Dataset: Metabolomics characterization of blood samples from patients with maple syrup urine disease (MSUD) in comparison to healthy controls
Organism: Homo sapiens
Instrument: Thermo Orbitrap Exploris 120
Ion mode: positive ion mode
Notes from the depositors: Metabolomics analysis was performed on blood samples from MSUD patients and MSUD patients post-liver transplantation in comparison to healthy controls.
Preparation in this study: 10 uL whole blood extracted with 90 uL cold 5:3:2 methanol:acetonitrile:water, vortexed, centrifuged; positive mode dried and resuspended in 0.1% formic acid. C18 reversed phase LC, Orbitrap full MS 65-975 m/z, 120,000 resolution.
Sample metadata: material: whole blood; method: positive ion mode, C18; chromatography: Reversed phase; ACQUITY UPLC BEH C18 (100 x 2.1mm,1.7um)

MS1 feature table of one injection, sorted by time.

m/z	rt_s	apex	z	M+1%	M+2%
480.337	388	2.9e6	-	-	-
718.572	388	2.6e6	-	-	-
809.584	388	2.4e6	-	-	-
122.104	388	2.2e6	-	-	-
126.091	388	1.8e6	-	-	-
136.021	388	1.8e6	-	-	-
518.321	389	1.3e7	1	23	-
556.529	389	2.7e6	-	-	-
120.081	389	2.5e6	-	-	-
116.071	389	2.4e6	-	-	-
482.261	389	2.3e6	-	-	-
266.284	389	1.7e6	-	-	-
329.166	389	1.3e6	-	-	-
249.156	389	1.3e6	-	-	-
89.071	389	1.2e6	-	-	-
163.072	389	9.5e6	-	-	-
251.161	389	5.5e6	-	-	-
281.195	389	4.4e6	-	-	-
534.295	389	3.8e6	-	-	-
476.253	389	3.8e6	-	-	-
364.281	389	3.3e6	-	-	-
179.104	389	3.3e6	-	-	-
193.119	389	2.6e6	-	-	-
385.177	389	2.5e6	-	-	-
319.151	389	1.9e6	-	-	-
560.310	390	7.3e6	-	-	-
782.565	390	6.6e6	-	-	-
383.276	390	5.7e6	-	-	-
342.299	390	4.2e6	-	-	-
486.294	390	3.9e6	-	-	-
360.256	390	3.8e6	-	-	-
393.296	390	3.0e6	-	-	-
512.503	390	8.7e6	1	37	-
808.581	390	4.6e6	-	-	-
459.307	390	3.6e6	-	-	-
435.307	390	3.1e6	-	-	-
275.277	390	1.6e6	-	-	-
477.391	390	1.6e6	-	-	-
183.080	390	1.4e6	-	-	-
225.196	390	1.3e6	-	-	-
